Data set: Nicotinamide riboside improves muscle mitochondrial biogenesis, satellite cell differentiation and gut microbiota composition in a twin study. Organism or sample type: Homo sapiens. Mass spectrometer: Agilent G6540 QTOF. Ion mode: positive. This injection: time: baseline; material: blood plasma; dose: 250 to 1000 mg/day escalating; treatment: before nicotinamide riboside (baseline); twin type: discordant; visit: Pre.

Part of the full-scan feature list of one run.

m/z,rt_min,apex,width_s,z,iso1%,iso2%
656.580,10.76,4.6e2,4,-,-,-
117.091,10.76,3.7e2,14,-,-,-
235.003,10.77,5.0e2,7,-,-,-
556.446,10.78,6.1e2,6,-,-,-
812.701,10.79,3.9e2,2,-,-,-
256.178,10.81,4.0e2,5,-,-,-
683.600,10.82,5.9e2,9,1,52,-
453.394,10.83,6.8e2,11,-,-,-
700.626,10.84,7.8e2,8,-,-,-
513.417,10.84,3.9e2,12,-,-,-
223.988,10.85,5.6e2,9,-,-,-
347.315,10.85,3.9e2,6,-,-,-
808.736,10.85,3.8e2,10,-,-,-
135.055,10.85,3.7e2,5,-,-,-
571.456,10.86,5.7e2,6,-,-,-
440.357,10.86,4.2e2,4,-,-,-
214.180,10.87,5.7e2,9,-,-,-
351.327,10.87,4.8e2,8,-,-,-
794.726,10.87,4.3e2,5,-,-,-
277.198,10.89,7.9e2,6,-,-,-
822.752,10.89,4.6e2,6,-,-,-
147.057,10.89,3.9e2,10,-,-,-
824.771,10.90,4.8e2,4,-,-,-
243.206,10.90,4.7e2,5,-,-,-
876.802,10.90,4.7e2,11,-,-,-
902.818,10.91,4.5e2,10,1,76,-
874.789,10.91,4.1e2,7,-,-,-
810.753,10.92,4.1e2,11,-,-,-
245.192,10.93,5.1e2,9,-,-,-
454.378,10.93,4.2e2,5,-,-,-
256.176,10.94,5.4e2,9,-,-,-
372.272,10.94,4.8e2,9,-,-,-
372.348,10.94,4.8e2,6,-,-,-
848.767,10.94,4.1e2,6,-,-,-
200.164,10.95,4.8e2,6,-,-,-
665.460,10.96,6.0e2,38,-,-,-
372.344,10.96,3.8e2,7,-,-,-
230.175,10.96,3.7e2,2,-,-,-
234.099,10.97,4.6e2,4,-,-,-
169.087,10.98,4.1e2,7,-,-,-
354.338,10.98,3.8e2,15,-,-,-
279.162,10.98,3.8e2,8,-,-,-
309.297,10.99,7.5e2,4,-,-,-
563.464,10.99,4.7e2,10,-,-,-
396.354,10.99,4.2e2,5,-,-,-
209.136,10.99,3.7e2,5,-,-,-
605.388,11.00,7.7e2,18,-,-,-
123.055,11.00,5.4e2,18,-,-,-
272.226,11.00,3.8e2,13,-,-,-
410.347,11.01,5.2e2,2,-,-,-
218.079,11.01,4.0e2,14,-,-,-
226.124,11.02,5.6e2,15,-,-,-
557.448,11.02,5.3e2,13,-,-,-
223.987,11.02,4.8e2,6,-,-,-
211.171,11.02,3.8e2,5,-,-,-
283.281,11.02,3.7e2,23,-,-,-
688.517,11.03,7.0e2,18,-,-,-
133.085,11.03,3.9e2,8,-,-,-
604.385,11.04,1.6e3,19,-,-,-
251.184,11.04,6.3e2,4,-,-,-
279.157,11.04,5.3e2,6,-,-,-
452.357,11.04,3.9e2,5,-,-,-
462.320,11.05,6.4e2,4,-,-,-
422.347,11.05,5.6e2,13,-,-,-
161.071,11.05,3.8e2,10,-,-,-
208.169,11.05,3.8e2,8,-,-,-
354.334,11.06,6.1e2,7,-,-,-
515.412,11.06,5.1e2,6,-,-,-
673.525,11.06,4.0e2,7,-,-,-
327.200,11.06,3.9e2,6,-,-,-
212.146,11.07,1.8e3,15,-,-,-
272.257,11.07,4.5e2,16,-,-,-
297.243,11.07,3.8e2,10,-,-,-
364.305,11.08,6.0e2,6,-,-,-
251.155,11.08,4.8e2,9,-,-,-
541.451,11.09,7.9e2,13,-,-,-
325.201,11.09,6.7e2,23,-,-,-
672.528,11.09,6.1e2,13,-,-,-
528.431,11.09,5.3e2,18,-,-,-
114.055,11.09,4.8e2,12,-,-,-
344.228,11.10,5.5e2,9,-,-,-
107.070,11.10,4.7e2,21,-,-,-
703.538,11.10,4.1e2,18,-,-,-
137.071,11.11,8.9e2,5,-,-,-
200.166,11.11,5.2e2,12,-,-,-
676.680,11.11,5.1e2,19,-,-,-
313.328,11.12,5.0e2,24,-,-,-
183.100,11.12,4.3e2,7,-,-,-
746.563,11.12,4.1e2,21,-,-,-
136.051,11.13,9.9e2,5,-,-,-
383.400,11.13,5.5e2,7,-,-,-
167.107,11.13,4.7e2,7,-,-,-
437.375,11.13,4.2e2,7,-,-,-
165.111,11.13,4.0e2,3,-,-,-
542.429,11.13,3.7e2,8,-,-,-
392.286,11.14,4.4e2,6,-,-,-
350.294,11.14,4.3e2,7,-,-,-
211.089,11.14,4.1e2,15,-,-,-
239.082,11.15,1.1e3,87,-,-,-
300.202,11.15,7.0e2,32,-,-,-
200.200,11.15,4.3e2,5,-,-,-
178.122,11.15,3.9e2,15,-,-,-
224.128,11.16,7.3e2,17,-,-,-
306.279,11.16,3.7e2,10,-,-,-
536.575,11.16,3.7e2,2,-,-,-
209.165,11.17,8.5e2,12,-,-,-
484.400,11.17,6.3e2,7,-,-,-
422.352,11.17,5.7e2,5,-,-,-
298.047,11.17,4.9e2,9,-,-,-
454.378,11.17,4.5e2,4,-,-,-
214.183,11.18,6.9e2,5,-,-,-
319.284,11.18,6.1e2,12,-,-,-
62.929,11.18,5.3e2,12,-,-,-
470.371,11.18,3.7e2,6,-,-,-
337.324,11.19,6.5e2,24,-,-,-
484.412,11.19,5.8e2,12,-,-,-
508.546,11.19,4.3e2,9,-,-,-
341.135,11.19,3.8e2,10,-,-,-
254.151,11.19,3.7e2,3,-,-,-
659.513,11.20,7.1e2,38,-,-,-
167.154,11.20,4.4e2,6,-,-,-
356.315,11.20,4.0e2,12,-,-,-
227.173,11.21,1.5e3,13,-,-,-
322.284,11.21,6.7e2,11,-,-,-
352.321,11.21,6.0e2,23,-,-,-
272.228,11.21,5.5e2,6,-,-,-
760.579,11.21,4.8e2,31,-,-,-
711.211,11.21,4.7e2,64,-,-,-
243.134,11.21,4.3e2,4,-,-,-
385.348,11.22,7.7e2,6,-,-,-
279.156,11.22,6.0e2,7,-,-,-
432.286,11.22,5.6e2,6,-,-,-
462.320,11.22,4.6e2,6,-,-,-
388.254,11.22,4.6e2,12,-,-,-
629.502,11.22,4.1e2,26,-,-,-
213.195,11.23,7.3e2,7,-,-,-
125.070,11.23,4.0e2,6,-,-,-
256.263,11.24,1.0e3,10,-,-,-
243.207,11.24,7.8e2,6,-,-,-
147.054,11.24,6.1e2,8,-,-,-
242.173,11.24,3.9e2,5,-,-,-
675.676,11.25,8.3e2,31,-,-,-
344.229,11.25,5.5e2,15,-,-,-
216.198,11.25,4.5e2,5,-,-,-
563.468,11.25,3.7e2,14,-,-,-
193.143,11.26,8.4e2,7,-,-,-
92.933,11.26,5.8e2,5,-,-,-
237.169,11.26,4.4e2,12,-,-,-
196.126,11.26,4.2e2,16,-,-,-
256.174,11.27,7.5e2,18,-,-,-
234.098,11.27,5.5e2,16,-,-,-
645.497,11.27,5.4e2,53,-,-,-
111.055,11.27,5.4e2,12,-,-,-
266.223,11.27,4.6e2,6,-,-,-
349.294,11.27,4.5e2,13,-,-,-
256.226,11.27,4.2e2,8,-,-,-
590.423,11.27,3.9e2,6,-,-,-
251.185,11.28,6.4e2,8,-,-,-
172.132,11.28,4.4e2,32,-,-,-
453.394,11.29,9.6e2,7,1,39,-
230.176,11.29,6.1e2,27,-,-,-
319.286,11.29,6.1e2,3,-,-,-
354.337,11.29,6.1e2,29,-,-,-
406.203,11.29,4.7e2,4,-,-,-
149.022,11.29,4.6e2,4,-,-,-
542.434,11.29,4.0e2,5,-,-,-
227.175,11.31,2.0e3,6,-,-,-
214.180,11.31,8.7e2,5,-,-,-
758.568,11.31,7.7e2,9,1,44,-
300.292,11.31,4.9e2,12,-,-,-
440.358,11.31,4.1e2,5,-,-,-
121.088,11.31,3.9e2,4,-,-,-
166.086,11.31,3.7e2,12,-,-,-
200.200,11.32,5.1e2,4,-,-,-
242.217,11.32,4.6e2,6,-,-,-
147.091,11.32,4.1e2,16,-,-,-
321.313,11.32,3.7e2,5,-,-,-
372.274,11.33,9.0e2,26,-,-,-
133.075,11.33,5.1e2,11,-,-,-
124.040,11.34,7.5e2,6,-,-,-
422.349,11.34,6.1e2,18,-,-,-
110.060,11.34,5.7e2,19,-,-,-
208.169,11.34,5.6e2,16,-,-,-
782.568,11.34,5.3e2,20,-,-,-
225.125,11.34,4.5e2,11,-,-,-
452.356,11.34,4.1e2,9,-,-,-
216.196,11.35,6.5e2,24,-,-,-
283.175,11.35,4.8e2,8,-,-,-
280.237,11.35,3.8e2,3,-,-,-
394.319,11.35,3.7e2,9,-,-,-
322.284,11.36,9.8e2,14,-,-,-
313.327,11.36,4.7e2,5,-,-,-
144.139,11.36,4.6e2,7,-,-,-
134.096,11.37,8.0e2,7,-,-,-
89.060,11.37,7.8e2,7,-,-,-
223.217,11.37,6.1e2,13,-,-,-
244.264,11.37,5.3e2,8,-,-,-
708.510,11.37,4.9e2,20,-,-,-
396.359,11.37,4.5e2,8,-,-,-
257.223,11.38,8.0e2,21,-,-,-
